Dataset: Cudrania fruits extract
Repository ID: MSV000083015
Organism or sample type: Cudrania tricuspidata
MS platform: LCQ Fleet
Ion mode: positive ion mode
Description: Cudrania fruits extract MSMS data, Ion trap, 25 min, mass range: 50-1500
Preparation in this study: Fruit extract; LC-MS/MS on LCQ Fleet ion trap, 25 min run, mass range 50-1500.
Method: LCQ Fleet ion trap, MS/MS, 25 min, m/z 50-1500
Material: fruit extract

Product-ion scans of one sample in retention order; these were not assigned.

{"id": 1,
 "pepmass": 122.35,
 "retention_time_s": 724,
 "productMz": [101.92,110.71,110.06,80.82,122.12,103.99,104.95,106.95,119.01],
 "abundance": [100,92,17,12,8,4,1,1,1]}

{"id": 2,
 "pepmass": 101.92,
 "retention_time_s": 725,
 "productMz": [90.34,99.19,81.38],
 "abundance": [100,28,1]}

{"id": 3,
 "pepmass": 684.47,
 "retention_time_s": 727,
 "productMz": [429.23,358.90,355.27,341.14,325.17,285.00,269.03,343.05,299.01,445.26,238.93,221.15],
 "abundance": [100,45,19,9,5,3,3,2,2,1,1,1]}

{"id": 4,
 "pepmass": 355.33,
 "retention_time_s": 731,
 "productMz": [337.23,283.13,295.14,338.34,284.19,309.32,296.20,319.30,271.07,322.37],
 "abundance": [100,53,30,21,7,7,5,2,2,1]}

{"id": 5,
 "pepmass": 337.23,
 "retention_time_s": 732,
 "productMz": [295.18,283.11,319.21,309.25,322.20,296.22,284.27,320.25,267.07,308.13,310.28,281.21,323.31,291.22,297.28,268.32,263.31,271.12],
 "abundance": [100,56,47,39,25,10,9,8,8,7,5,5,3,2,2,1,1,1]}

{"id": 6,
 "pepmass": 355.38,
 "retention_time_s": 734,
 "productMz": [337.24,283.13,295.14,338.23,284.14,309.26,299.20,296.16,319.18,271.22,300.25,310.32],
 "abundance": [100,58,31,22,9,7,6,5,2,2,1,1]}

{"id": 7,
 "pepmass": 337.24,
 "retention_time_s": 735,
 "productMz": [295.17,283.15,319.22,309.21,322.24,296.17,284.23,267.15,320.22,281.26,308.35,310.34,323.37,263.11,268.26,271.12,293.14,229.14,291.32,337.23],
 "abundance": [100,61,54,42,29,11,8,8,7,6,6,6,4,1,1,1,1,1,1,1]}

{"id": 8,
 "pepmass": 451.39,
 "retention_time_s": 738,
 "productMz": [379.24,393.41,361.25,377.32,433.47,401.40,337.37,419.37,391.43,343.25,375.39,383.39,373.24,415.48,357.23,397.26,390.29,409.44,307.30,347.27,349.36,363.42,283.33,339.29,325.19],
 "abundance": [100,83,59,43,30,26,19,15,14,12,10,8,7,3,3,2,2,2,2,2,2,1,1,1,1]}

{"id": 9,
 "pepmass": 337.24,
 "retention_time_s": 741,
 "productMz": [283.14,319.22,295.18,309.29,322.23,308.20,267.18,281.14,271.29,291.33,337.25,293.20,297.02],
 "abundance": [100,63,58,31,16,11,9,6,3,2,1,1,1]}

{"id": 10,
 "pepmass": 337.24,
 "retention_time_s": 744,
 "productMz": [283.16,319.21,295.17,309.17,322.25,267.22,308.17,281.24,291.22,271.07,293.28,337.27],
 "abundance": [100,67,62,32,18,11,11,8,3,2,2,2]}

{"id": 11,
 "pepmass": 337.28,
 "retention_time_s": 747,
 "productMz": [283.13,319.22,295.16,309.28,322.29,267.14,308.23,281.19,291.19,271.20,293.22,337.35,297.12],
 "abundance": [100,66,60,30,14,11,9,5,3,2,2,2,2]}

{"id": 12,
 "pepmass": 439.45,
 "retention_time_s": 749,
 "productMz": [349.25,403.33,350.25,368.27,404.35,421.36,361.24,295.14,379.21,385.36,369.34,285.27,331.20,213.11,375.33,367.27,363.29,337.36,422.35,321.28,307.25,297.17,333.30,335.23,319.23,343.25,393.43,380.32,362.26,187.13,332.25,386.31,347.35],
 "abundance": [100,54,22,18,13,11,8,6,6,6,4,4,4,4,3,3,3,3,3,2,2,2,2,2,2,2,2,2,2,2,1,1,1]}

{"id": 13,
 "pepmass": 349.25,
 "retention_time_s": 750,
 "productMz": [331.29,213.04,295.20,187.12,332.34,307.17,214.09,303.26,349.38,334.24,289.20,321.27,158.97,170.98,215.04,306.20,188.17,320.16,308.18,293.28,296.18,335.24,156.90,231.16,247.12,304.18,283.21,160.25],
 "abundance": [100,86,21,17,16,15,11,10,10,9,6,5,4,4,3,3,3,2,2,2,2,2,2,1,1,1,1,1]}

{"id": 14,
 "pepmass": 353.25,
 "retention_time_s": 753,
 "productMz": [311.21,335.22,295.18,325.29,323.29,283.21],
 "abundance": [100,40,11,6,3,3]}

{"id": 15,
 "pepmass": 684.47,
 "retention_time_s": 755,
 "productMz": [429.21,358.89,355.27,341.21,325.07,269.10,285.06,445.26,342.85,299.04,224.96,221.13],
 "abundance": [100,49,20,11,5,4,2,2,2,2,1,1]}

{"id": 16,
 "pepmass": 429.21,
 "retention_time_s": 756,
 "productMz": [358.93,341.21,358.32,343.19],
 "abundance": [100,19,13,2]}

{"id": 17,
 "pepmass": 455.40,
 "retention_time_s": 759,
 "productMz": [399.30,437.36,419.39,383.35,400.39,365.37],
 "abundance": [100,79,38,7,3,2]}

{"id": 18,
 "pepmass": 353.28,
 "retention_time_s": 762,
 "productMz": [338.21,295.15,235.10,239.07,339.23,335.21,325.19,353.32,283.18,296.16,297.27,267.24,336.25,307.19,311.34,236.18,211.19,298.33,326.29,240.20,165.02,217.10,173.03,231.13,308.30,279.24,183.03,265.19,277.15,177.08,284.28,293.14,191.06,320.20,192.96,249.12],
 "abundance": [100,54,35,24,22,21,18,12,9,9,9,8,7,6,5,5,4,3,3,3,3,3,3,3,2,2,2,2,2,1,1,1,1,1,1,1]}

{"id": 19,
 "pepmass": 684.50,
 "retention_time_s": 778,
 "productMz": [429.21,358.95,355.26,341.21,325.19,285.13,269.08,445.28,298.98,489.26,343.16,238.85,667.10],
 "abundance": [100,47,20,10,5,3,3,3,1,1,1,1,1]}

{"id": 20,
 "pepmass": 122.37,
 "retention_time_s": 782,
 "productMz": [110.65,101.91,80.77,122.12,103.97,109.38,104.98],
 "abundance": [100,88,10,7,6,4,2]}

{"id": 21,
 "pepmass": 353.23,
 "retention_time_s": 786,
 "productMz": [311.20,335.31,295.23,325.24,323.31,283.20],
 "abundance": [100,39,10,6,3,2]}

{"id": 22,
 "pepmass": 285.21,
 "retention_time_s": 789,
 "productMz": [166.96,229.11,257.12,267.19,163.00,144.89,258.21,239.16,230.19,168.01,159.01,268.22,285.19,211.11,241.13,122.92,270.06,164.02,197.08,133.02,178.98,225.18,187.09,240.23,183.06,201.05,243.34,181.13,145.89,98.95,141.08,135.01,270.89,111.09,160.11,195.11],
 "abundance": [100,89,59,32,30,16,12,11,9,8,7,7,6,5,5,4,4,4,3,3,3,3,2,2,2,2,1,1,1,1,1,1,1,1,1,1]}

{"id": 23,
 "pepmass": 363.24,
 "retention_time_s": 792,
 "productMz": [188.98,295.14,279.14,243.10,335.32,363.37,307.25,345.31,289.14,207.02,251.23,147.04,160.89,175.11,261.16,201.02,241.18,302.26,266.23,275.26,199.06,303.24,227.13,173.10,187.04,319.35,330.25,223.05,215.13,305.36,239.21],
 "abundance": [100,29,20,17,15,11,10,10,9,6,5,5,4,3,3,2,2,2,2,2,2,1,1,1,1,1,1,1,1,1,1]}

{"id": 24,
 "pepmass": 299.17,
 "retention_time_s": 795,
 "productMz": [164.97,271.13,299.19,243.16,281.18,253.15,134.94,136.95,180.96,257.15,197.12,215.10,229.14,227.15,187.07,225.21,183.05,203.17,122.97,106.89,153.05,189.05,169.04,174.97,140.86,160.96,176.80,159.14,244.90,131.01,121.01,201.14,199.18,211.15],
 "abundance": [100,84,42,34,28,21,15,14,12,10,7,7,6,5,5,4,4,4,3,3,3,2,2,2,2,2,1,1,1,1,1,1,1,1]}

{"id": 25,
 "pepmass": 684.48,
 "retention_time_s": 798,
 "productMz": [429.23,358.89,355.22,341.15,325.14,269.12,445.25,285.00,343.11,299.14,666.86,241.03],
 "abundance": [100,51,20,10,5,4,3,3,2,2,1,1]}

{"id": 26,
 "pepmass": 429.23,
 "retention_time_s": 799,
 "productMz": [359.08,358.44,341.19,343.10],
 "abundance": [100,27,22,4]}

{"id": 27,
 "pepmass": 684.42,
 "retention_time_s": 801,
 "productMz": [429.30,358.96,355.20,341.18,325.17,285.10,445.29,269.12,342.77,298.95,357.57,667.04,238.92,221.17,489.18,371.25],
 "abundance": [100,47,19,10,4,3,2,2,2,2,1,1,1,1,1,1]}

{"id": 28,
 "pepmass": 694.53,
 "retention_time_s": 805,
 "productMz": [553.85,497.63,659.75,353.48,552.79,677.32,676.50,335.47,515.18,261.35,659.12,539.90,647.84,551.83,243.23,479.57,685.40,663.85,559.05,638.69,461.58,401.51,666.34,317.41,437.67,443.56,658.09,566.59,662.53,460.60,313.78],
 "abundance": [100,65,40,37,29,20,14,13,13,8,6,3,3,3,3,2,2,2,2,2,1,1,1,1,1,1,1,1,1,1,1]}

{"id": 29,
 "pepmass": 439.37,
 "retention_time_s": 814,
 "productMz": [421.32,403.34,383.28,367.25,349.33],
 "abundance": [100,44,20,9,3]}

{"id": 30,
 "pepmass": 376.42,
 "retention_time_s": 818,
 "productMz": [302.28,293.28,358.38,209.13,292.26,275.30,219.14,210.20],
 "abundance": [100,83,28,21,11,6,3,3]}

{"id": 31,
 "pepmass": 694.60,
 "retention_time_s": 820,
 "productMz": [353.38,515.30,497.59,659.65,261.32,335.43,677.24,243.33,514.67,479.58,461.48,676.52,263.35,553.82,443.58],
 "abundance": [100,34,27,19,18,16,13,9,9,3,2,2,2,1,1]}

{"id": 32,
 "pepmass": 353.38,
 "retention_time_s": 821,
 "productMz": [261.26,243.30,335.45,279.33,263.37,163.12,317.42,187.10,161.08,201.19,173.09,177.17,159.09,137.06,245.33,122.97,149.28,135.10,150.92,215.25,299.47,179.04,164.98,121.09,233.46,271.36,189.05,107.08,175.06,265.43,205.03,219.12],
 "abundance": [100,34,28,9,7,6,5,4,4,3,3,3,2,2,2,2,2,2,2,2,2,2,2,2,1,1,1,1,1,1,1,1]}

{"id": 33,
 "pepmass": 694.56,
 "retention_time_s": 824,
 "productMz": [353.44,515.24,553.85,497.61,261.33,659.68,335.45,677.21,243.29,552.89,514.57,479.53,676.44,665.68,659.05,263.45,461.52],
 "abundance": [100,45,35,25,20,17,16,16,9,9,5,3,3,2,1,1,1]}

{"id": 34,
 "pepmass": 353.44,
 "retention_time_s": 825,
 "productMz": [261.40,335.49,243.23,279.39,263.49,163.07,149.08,215.28,317.52,223.25,151.41,173.26,135.08,177.19,131.16,161.13,201.31,174.88,165.25,203.12,168.99,187.16,189.01,121.14,147.15,283.25,205.35,241.32,245.41,277.36,259.39],
 "abundance": [100,33,27,15,9,8,7,6,4,3,3,3,2,2,2,2,2,2,2,2,2,2,2,2,1,1,1,1,1,1,1]}

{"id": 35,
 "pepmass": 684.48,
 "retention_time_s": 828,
 "productMz": [429.31,358.88,355.25,341.13,325.16,269.08,285.04,298.98,666.88,445.35,343.07],
 "abundance": [100,48,22,10,5,3,3,2,2,2,2]}

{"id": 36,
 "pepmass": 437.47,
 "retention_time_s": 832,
 "productMz": [303.21,304.25,419.40,407.41,363.37,377.30,379.26,259.23,361.31,408.47,365.39,273.25,231.27,229.41,378.53,243.23,420.60],
 "abundance": [100,13,11,9,5,4,4,3,3,3,2,2,2,2,2,1,1]}

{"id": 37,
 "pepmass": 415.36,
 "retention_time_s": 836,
 "productMz": [118.93,295.23,277.22,132.97,247.11,397.45,279.12,251.16,126.87,259.26,151.05,145.04,187.17,199.18,171.23],
 "abundance": [100,46,19,17,11,7,7,6,6,4,4,4,1,1,1]}

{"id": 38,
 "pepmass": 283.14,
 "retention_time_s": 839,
 "productMz": [241.10,255.07,259.10,213.05,185.08,242.19,199.02,152.99,260.08,265.13,157.01,256.18,164.98,227.12,237.11,214.11,187.01,283.22,211.08,181.09,145.04,208.99,200.11,183.04,268.26],
 "abundance": [100,85,82,25,13,10,9,8,8,6,6,6,4,4,4,3,3,2,2,2,2,2,1,1,1]}

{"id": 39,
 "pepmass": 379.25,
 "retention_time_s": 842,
 "productMz": [189.06,311.15,361.40,323.31,295.24,206.98,243.17,201.26,305.29,271.28,351.39,161.13,135.01,249.23,175.16,333.38,309.34,290.51,245.26,223.25,257.24,136.83,225.18,197.23,267.28,201.89,307.10,293.17,324.41,261.07,283.29,272.05,262.46,319.31],
 "abundance": [100,28,21,21,17,9,7,7,4,4,4,4,4,3,3,3,2,2,2,2,2,2,2,1,1,1,1,1,1,1,1,1,1,1]}

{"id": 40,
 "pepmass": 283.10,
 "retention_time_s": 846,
 "productMz": [241.07,259.18,255.19,164.97,213.08,283.19,199.07,265.20,260.20,185.08,227.12,242.09,120.89,211.17,237.11,197.03,171.08,118.93,144.94,181.06,182.98,157.03,209.18,239.12,122.82,136.94,189.03,159.08,214.25,140.98,133.06],
 "abundance": [100,66,50,32,20,16,14,10,10,9,9,9,6,4,4,3,3,3,2,2,2,2,2,2,2,2,1,1,1,1,1]}
